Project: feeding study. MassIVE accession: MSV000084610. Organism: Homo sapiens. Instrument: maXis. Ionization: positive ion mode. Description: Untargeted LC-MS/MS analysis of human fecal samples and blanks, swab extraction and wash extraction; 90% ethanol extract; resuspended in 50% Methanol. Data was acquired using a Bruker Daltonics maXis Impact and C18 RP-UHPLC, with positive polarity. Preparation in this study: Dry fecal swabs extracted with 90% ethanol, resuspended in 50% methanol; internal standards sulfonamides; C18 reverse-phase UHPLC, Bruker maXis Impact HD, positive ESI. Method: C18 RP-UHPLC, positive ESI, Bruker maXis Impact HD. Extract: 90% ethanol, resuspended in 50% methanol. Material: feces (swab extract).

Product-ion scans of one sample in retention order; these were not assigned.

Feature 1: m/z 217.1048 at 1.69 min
153.028  9999;
115.055  6396;
116.062  6210;
144.057  4492;
152.035  3357;
117.065  2583;
154.033  2049;
144.078  1709;
157.024  1346;
127.014  1261;
119.072  1084;
139.012  965;
143.072  959;
181.021  789;
118.068  693;
145.059  641;
123.081  636;
191.022  625;
158.925  500;
84.961  483;
217.104  460;
126.019  443

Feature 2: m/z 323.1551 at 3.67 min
164.071  9999;
136.076  4035;
124.075  3086;
182.081  2369;
96.082  895;
165.074  801;
125.080  413

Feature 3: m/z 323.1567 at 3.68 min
164.071  9999;
136.076  3574;
124.076  2639;
182.080  962;
165.074  785

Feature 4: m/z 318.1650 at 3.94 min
123.081  9999;
189.042  7631;
97.066  7578;
137.100  6789;
111.041  6367;
241.096  6367;
150.092  5893;
145.018  4946;
111.081  4682;
115.073  4525;
261.111  4525;
161.060  4471;
163.036  4471;
180.101  4418;
158.932  4157;
113.061  4103;
141.091  4103;
229.142  4050;
223.004  4000

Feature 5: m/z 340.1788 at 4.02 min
209.078  9999;
123.081  8676;
139.008  6733;
179.067  5620;
211.066  5331;
251.082  5039;
167.037  4834;
251.166  4751;
110.063  4628;
340.182  4587;
133.086  4545;
123.041  4462;
89.060  4338;
111.043  4338;
183.064  4213;
245.074  4213;
247.089  4213;
185.054  4172;
210.078  4091;
338.166  3925;
157.106  3842;
171.036  3759

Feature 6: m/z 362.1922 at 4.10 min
89.062  9999;
133.087  9091;
362.192  4394;
177.112  2778;
124.082  2114;
156.139  1639;
73.029  1516;
233.069  1286;
80.055  1131;
123.080  1090;
205.130  1041;
111.043  1008;
99.045  1000;
207.052  992;
90.065  942;
183.153  942;
69.073  901;
145.019  885;
134.091  877;
193.084  779;
359.682  779;
137.095  754

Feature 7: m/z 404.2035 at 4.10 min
404.201  9999;
349.187  1420;
133.086  1366;
137.060  1279;
347.173  1268;
391.197  1231;
221.110  1166;
173.080  1161;
303.140  1097;
89.060  1022;
99.044  1000;
401.702  925;
139.010  909;
111.046  898;
157.019  752;
402.198  752;
161.064  737;
180.102  737;
401.194  710;
393.213  704;
217.104  699;
123.043  693

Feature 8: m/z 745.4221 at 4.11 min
745.422  9999;
133.087  75

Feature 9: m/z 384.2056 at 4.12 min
384.206  9999;
89.061  1300;
133.087  1197;
177.113  743;
381.700  733;
382.199  523;
233.070  515;
189.043  413;
277.096  324;
381.197  270;
145.019  220;
207.056  219;
251.083  204;
359.685  199;
131.069  182;
278.099  178;
111.043  176;
144.077  174;
240.112  154;
221.139  151;
287.149  150;
90.064  142

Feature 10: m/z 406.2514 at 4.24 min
89.061  9999;
133.087  6562;
73.030  2954;
102.069  2629;
80.056  1744;
177.113  1361;
87.046  1329;
124.081  1124;
134.089  450

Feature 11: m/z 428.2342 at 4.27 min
428.234  9999;
133.087  2702;
89.061  2386;
177.114  1020;
425.726  955;
425.225  689;
102.069  470;
73.030  326;
124.081  318;
233.071  284;
144.078  278;
277.096  251;
426.225  227;
80.056  226;
87.046  226;
134.091  224;
221.138  191;
196.089  136;
189.046  129;
262.127  127;
321.121  126;
90.065  116

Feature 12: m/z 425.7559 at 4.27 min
89.061  9999;
133.087  9008;
177.113  3366;
73.030  2240;
102.068  1743;
124.082  1518;
80.056  1076;
87.045  1060;
403.213  977;
233.073  928;
277.098  793;
103.042  759;
131.072  613;
144.078  541;
240.115  517;
207.055  505;
146.095  503;
218.101  490;
134.090  478;
221.140  448;
321.127  432

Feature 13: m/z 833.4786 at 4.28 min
833.477  9999;
133.086  116;
830.448  85;
177.113  76;
830.524  68;
831.454  59;
89.063  53

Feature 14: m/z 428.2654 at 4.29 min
89.061  9999;
133.087  7597;
102.069  2939;
73.030  2624;
177.113  1892;
80.056  1878;
124.082  1512;
87.045  1268;
90.064  529;
134.091  505

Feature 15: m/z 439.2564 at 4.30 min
89.061  9999;
133.087  9296;
177.114  4616;
144.079  1504;
102.069  1036;
221.140  890;
124.082  851;
87.046  779;
73.030  641;
134.091  620;
80.056  510;
131.072  465;
375.204  450;
166.092  419;
331.176  403

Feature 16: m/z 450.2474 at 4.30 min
450.247  9999;
447.239  1211;
133.087  840;
89.061  817;
447.740  741;
177.114  553;
144.079  297;
448.241  205;
233.072  201;
277.098  184;
221.140  157;
425.226  130;
166.091  123;
218.101  102;
251.083  99;
189.045  98;
321.125  97;
240.115  91;
196.089  90;
425.726  88;
145.019  77;
262.127  72

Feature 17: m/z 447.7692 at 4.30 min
133.087  9999;
89.061  7851;
177.114  5827;
144.078  2462;
233.072  1963;
425.225  1688;
221.141  1681;
277.098  1614;
240.113  1245;
218.101  1163;
189.045  1000;
196.087  991;
425.726  881;
166.092  872;
262.126  827;
251.083  782;
178.118  719;
131.071  706;
134.091  670;
321.126  665;
87.046  599;
102.068  579

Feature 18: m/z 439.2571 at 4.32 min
89.061  9999;
133.088  8935;
177.114  4216;
102.070  1153;
144.078  962;
73.030  948;
124.082  730;
221.141  717;
87.046  687;
80.056  629;
134.090  455;
178.118  446;
166.091  421

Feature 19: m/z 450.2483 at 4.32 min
450.248  9999;
133.087  1704;
89.061  1269;
447.239  1105;
177.114  833;
447.740  669;
144.079  402;
448.241  231;
233.072  219;
221.141  204;
425.225  193;
73.030  181;
102.070  170;
124.082  167;
189.044  138;
277.099  135;
87.046  125;
240.115  117;
166.091  114;
134.091  98;
262.127  97;
178.116  96

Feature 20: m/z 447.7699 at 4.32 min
133.088  9999;
89.061  9491;
177.114  4116;
102.069  2208;
73.030  1603;
124.083  1525;
87.046  1261;
80.056  1057;
144.079  987;
233.074  848;
221.141  784;
103.041  754;
277.097  718;
134.091  666;
425.226  620;
240.115  561;
146.095  489;
131.072  455;
90.064  451;
196.089  416;
178.117  406

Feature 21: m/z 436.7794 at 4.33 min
89.061  9999;
133.087  8339;
177.114  3056;
102.069  1326;
87.046  1251;
124.083  1026;
144.078  976;
73.031  861;
103.040  806;
134.091  661;
80.056  660;
90.065  602;
221.139  590;
435.220  550;
146.095  415

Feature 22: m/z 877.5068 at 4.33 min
877.507  9999;
133.087  110;
311.081  106;
89.061  88;
177.114  67;
178.116  50

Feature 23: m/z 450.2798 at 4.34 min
89.061  9999;
133.088  7944;
102.069  2846;
73.030  2298;
177.114  2151;
124.082  2014;
80.056  1629;
87.046  1151;
146.095  491;
134.091  471;
90.065  456

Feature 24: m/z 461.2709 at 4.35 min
133.088  9999;
89.061  9159;
177.114  5097;
144.079  1681;
102.069  1307;
221.141  1146;
124.082  900;
87.046  738;
134.091  664;
73.031  603;
166.091  583;
80.056  579;
131.072  489;
90.065  477;
435.225  420

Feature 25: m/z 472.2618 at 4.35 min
472.262  9999;
469.253  968;
133.088  904;
89.061  760;
469.755  654;
177.114  488;
144.078  312;
470.256  190;
233.072  140;
221.141  138;
447.241  138;
166.092  111;
277.099  97;
218.101  96;
240.114  74;
189.045  73;
447.743  63;
131.072  60;
134.091  60;
470.755  55;
391.199  54;
178.118  51

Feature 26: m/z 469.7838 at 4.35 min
133.088  9999;
89.061  7803;
177.114  5973;
144.079  3148;
447.242  1526;
221.141  1523;
233.073  1479;
166.092  1315;
277.099  1312;
240.115  943;
218.102  874;
344.178  812;
87.046  804;
447.743  709;
262.128  697;
124.082  694;
196.088  684;
251.083  682;
134.092  639;
102.069  633;
131.072  622;
189.045  608

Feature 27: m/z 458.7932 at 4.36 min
133.088  9999;
89.062  8656;
177.114  3889;
102.069  1437;
124.082  1011;
144.079  991;
221.141  854;
87.046  850;
73.030  823;
80.057  701;
134.092  584;
131.072  560;
155.101  465

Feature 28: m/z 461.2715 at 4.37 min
89.062  9999;
133.088  8359;
177.114  4199;
144.079  1288;
102.069  975;
221.141  871;
124.083  839;
87.046  756;
131.073  712;
73.030  613;
80.056  590;
134.091  491;
90.065  488;
166.091  487;
178.118  400

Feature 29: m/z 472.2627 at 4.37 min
472.262  9999;
133.088  1889;
89.062  1457;
469.254  930;
177.115  798;
469.756  660;
144.079  307;
124.082  274;
102.069  243;
470.255  210;
221.141  202;
73.030  169;
233.073  160;
80.056  154;
166.092  150;
277.100  144;
146.096  108;
131.072  107;
134.091  100;
218.100  94;
87.045  90;
90.065  78

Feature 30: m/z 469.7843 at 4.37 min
133.088  9999;
89.062  8905;
177.114  3891;
102.069  2286;
124.083  1766;
73.031  1407;
144.079  1257;
80.057  1144;
87.046  952;
221.142  684;
166.092  668;
344.179  662;
156.079  629;
134.091  600;
447.239  517;
131.072  501;
233.074  488;
155.100  425;
277.097  412;
146.096  411

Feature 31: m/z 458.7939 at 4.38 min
89.062  9999;
133.088  9784;
177.114  5541;
102.070  2031;
87.046  1324;
73.030  1136;
144.079  994;
124.083  981;
80.056  970;
221.140  775;
90.066  640;
103.041  589;
131.071  568;
457.242  567;
375.200  444

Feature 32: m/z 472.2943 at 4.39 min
89.062  9999;
133.088  7924;
102.069  3088;
73.030  2372;
177.115  2143;
124.083  1766;
80.056  1693;
87.046  1565;
146.096  568;
155.102  520;
134.091  503;
90.065  455;
469.253  435

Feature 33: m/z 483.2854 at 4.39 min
133.088  9999;
89.062  8134;
177.115  4907;
144.079  1708;
221.141  1182;
102.070  1090;
124.083  994;
134.091  682;
87.046  663;
166.092  649;
73.031  631;
80.057  502;
131.072  489;
178.119  432;
155.102  424;
90.065  417

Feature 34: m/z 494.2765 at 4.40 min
494.276  9999;
133.088  748;
491.267  721;
89.062  573;
491.770  559;
177.115  450;
144.079  294;
492.271  199;
221.141  141;
166.093  140;
233.073  110;
277.099  84;
469.254  63;
240.115  62;
134.092  57;
188.106  56;
178.118  54;
131.072  53

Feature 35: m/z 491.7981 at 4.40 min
133.088  9999;
89.062  7897;
177.115  5735;
144.079  3295;
166.093  1594;
221.141  1571;
469.255  1074;
233.074  1017;
277.101  1008;
134.092  679;
218.103  637;
131.072  616;
87.046  607;
188.105  588;
124.083  587;
178.118  566;
240.116  566;
321.127  502;
262.130  487;
102.070  480;
189.047  461;
284.142  437

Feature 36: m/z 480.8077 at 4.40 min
133.088  9999;
89.062  8827;
177.115  4780;
144.079  1459;
102.069  1417;
124.083  1171;
221.141  987;
87.046  752;
479.253  635;
80.056  615;
134.091  586;
73.030  582;
131.072  557;
155.102  458;
166.092  413;
90.065  405

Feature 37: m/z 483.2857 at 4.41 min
89.062  9999;
133.088  9726;
177.115  4528;
144.079  1848;
102.069  1156;
221.141  1145;
87.046  871;
124.083  727;
131.072  688;
80.057  683;
166.093  662;
134.092  589;
90.065  550;
73.031  537;
178.118  464

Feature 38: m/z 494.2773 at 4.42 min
494.276  9999;
133.088  2763;
89.062  2175;
177.115  1096;
491.268  676;
102.069  644;
124.083  600;
491.769  500;
73.031  313;
144.079  309;
80.056  271;
87.046  263;
155.101  213;
146.097  196;
134.091  194;
221.142  194;
492.270  191;
90.065  155;
166.093  153;
131.072  138

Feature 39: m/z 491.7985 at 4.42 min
133.088  9999;
89.062  9208;
177.115  3567;
102.070  3005;
124.083  2303;
73.031  1542;
80.056  1411;
87.046  1213;
146.096  690;
144.079  682;
155.101  599;
221.141  580;
134.091  468;
131.072  450;
166.092  414

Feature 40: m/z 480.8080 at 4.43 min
133.088  9999;
89.062  8910;
177.114  4040;
102.069  2114;
144.079  1653;
87.046  1112;
124.082  1040;
221.142  765;
73.031  709;
479.252  679;
80.056  633;
103.042  568;
131.072  499;
134.094  466;
146.096  404

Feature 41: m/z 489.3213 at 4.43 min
133.088  9999;
89.062  8974;
177.115  3344;
102.070  2109;
80.057  1477;
73.031  1421;
124.083  1277;
87.046  1260;
221.142  1043;
103.042  778;
144.080  772;
131.073  525;
146.096  493;
111.075  456

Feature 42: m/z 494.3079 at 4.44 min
89.062  9999;
133.088  9189;
102.070  3012;
177.115  2734;
124.083  2212;
73.031  1885;
80.056  1767;
87.046  1308;
146.096  643;
134.091  606;
90.065  561;
155.102  536;
491.267  413

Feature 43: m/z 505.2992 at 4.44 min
133.088  9999;
89.062  8202;
177.115  5131;
144.079  1858;
221.142  1233;
102.070  1048;
124.083  994;
134.092  846;
87.046  765;
166.093  765;
131.072  508;
178.118  491;
80.057  473;
73.031  472;
90.065  467

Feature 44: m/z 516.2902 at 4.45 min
516.290  9999;
133.088  612;
89.062  502;
513.281  488;
177.115  421;
513.784  363;
144.079  266;
514.284  168;
166.093  140;
221.142  127;
233.073  65;
188.106  55;
277.101  51

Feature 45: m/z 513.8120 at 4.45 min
133.088  9999;
89.062  7841;
177.115  6181;
144.079  3115;
166.092  1715;
221.142  1571;
134.091  792;
131.072  751;
491.269  741;
188.107  715;
233.073  713;
277.100  670;
102.070  622;
178.118  611;
124.083  573;
87.046  534;
265.168  499;
240.116  498;
90.065  485;
331.176  415;
375.204  404

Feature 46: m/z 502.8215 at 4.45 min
133.088  9999;
89.062  8739;
177.115  4826;
144.079  1703;
102.069  1202;
124.083  987;
221.142  985;
87.046  848;
134.092  705;
166.092  687;
73.031  604;
131.072  544;
155.101  541;
80.056  511;
90.065  472;
146.096  451

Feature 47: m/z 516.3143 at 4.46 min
133.088  9999;
89.062  7868;
177.115  3538;
102.070  2722;
124.083  2089;
73.031  1429;
513.281  1213;
80.057  1189;
87.046  1045;
513.782  1023;
144.079  821;
146.096  808;
155.101  730;
134.092  676;
221.142  583;
131.072  533;
514.285  425

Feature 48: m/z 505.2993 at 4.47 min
133.088  9999;
89.062  8197;
177.115  4567;
144.079  2289;
102.069  1345;
221.141  1269;
124.083  956;
87.046  867;
166.093  820;
134.091  793;
178.118  475;
80.055  410;
175.099  406;
131.072  401;
155.103  401

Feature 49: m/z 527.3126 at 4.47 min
133.088  9999;
89.062  7153;
177.115  5322;
144.079  2167;
221.142  1311;
102.070  1080;
166.092  985;
124.083  782;
134.092  697;
87.046  696;
131.073  536;
155.102  518;
178.118  486;
80.057  420

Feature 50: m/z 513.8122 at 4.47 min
133.088  9999;
89.062  9208;
102.070  3381;
177.115  3076;
124.083  2561;
80.057  1759;
73.031  1719;
87.046  1313;
155.102  708;
146.096  693;
111.075  536;
134.092  414;
131.073  411

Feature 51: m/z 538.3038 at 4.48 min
538.304  9999;
133.088  553;
535.296  466;
89.062  405;
177.115  351;
535.797  318;
144.079  290;
166.093  170;
536.299  132;
221.142  115;
188.106  64

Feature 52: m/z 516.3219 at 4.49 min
133.088  9999;
89.062  9634;
102.070  3463;
177.115  3076;
124.083  2608;
80.057  1764;
73.031  1705;
87.046  1355;
155.102  791;
134.092  780;
146.096  721;
513.282  555;
513.783  477;
131.072  449

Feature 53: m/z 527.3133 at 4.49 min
133.088  9999;
89.062  7480;
177.115  5165;
144.079  2433;
221.142  1374;
102.069  1200;
166.093  1031;
124.083  842;
87.046  792;
134.091  709;
155.102  565;
131.073  507;
178.118  503;
80.056  494;
175.099  433

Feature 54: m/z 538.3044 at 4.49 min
538.305  9999;
133.088  851;
89.062  585;
177.115  501;
535.296  447;
535.797  331;
144.079  265;
166.093  164;
536.300  148;
221.142  130;
134.092  76;
102.070  76;
124.083  75;
188.106  63;
87.046  62

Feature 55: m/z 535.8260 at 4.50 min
133.088  9999;
89.062  6996;
177.115  5185;
144.079  2060;
102.070  1669;
124.083  1265;
166.092  1224;
221.142  1088;
87.046  973;
134.092  659;
155.102  630;
73.031  621;
80.057  583;
146.096  508;
131.072  489;
188.107  422

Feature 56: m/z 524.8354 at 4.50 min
133.088  9999;
89.062  7655;
177.115  4582;
144.079  1355;
102.070  1341;
221.142  1131;
124.083  1090;
87.046  717;
166.093  686;
80.057  631;
134.092  553;
155.102  539;
523.282  538;
73.031  534;
146.096  451;
131.072  449;
178.119  443

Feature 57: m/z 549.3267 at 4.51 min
133.088  9999;
89.062  7831;
177.115  5473;
144.079  2605;
221.142  1354;
166.093  1300;
102.070  956;
124.083  953;
134.092  835;
87.046  785;
131.073  584;
90.065  494;
178.118  492;
155.101  481;
80.057  442

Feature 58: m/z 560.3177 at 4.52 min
560.318  9999;
133.088  515;
557.309  423;
89.062  363;
177.115  349;
557.811  272;
144.079  266;
166.093  160;
558.313  129;
221.142  113;
188.106  71

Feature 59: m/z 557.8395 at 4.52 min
133.088  9999;
89.062  6459;
177.115  6284;
144.079  4296;
166.093  2386;
221.142  1847;
188.106  1144;
134.092  692;
178.119  594;
131.072  583;
87.046  581;
102.070  539;
124.083  510;
265.168  464;
155.101  449;
210.119  437;
175.100  404

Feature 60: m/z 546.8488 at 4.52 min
133.088  9999;
89.062  7270;
177.115  4985;
144.079  1911;
221.142  1260;
102.070  1250;
124.083  978;
87.046  814;
166.093  747;
131.072  605;
134.091  594;
155.102  584;
545.295  532;
80.057  530;
146.096  407
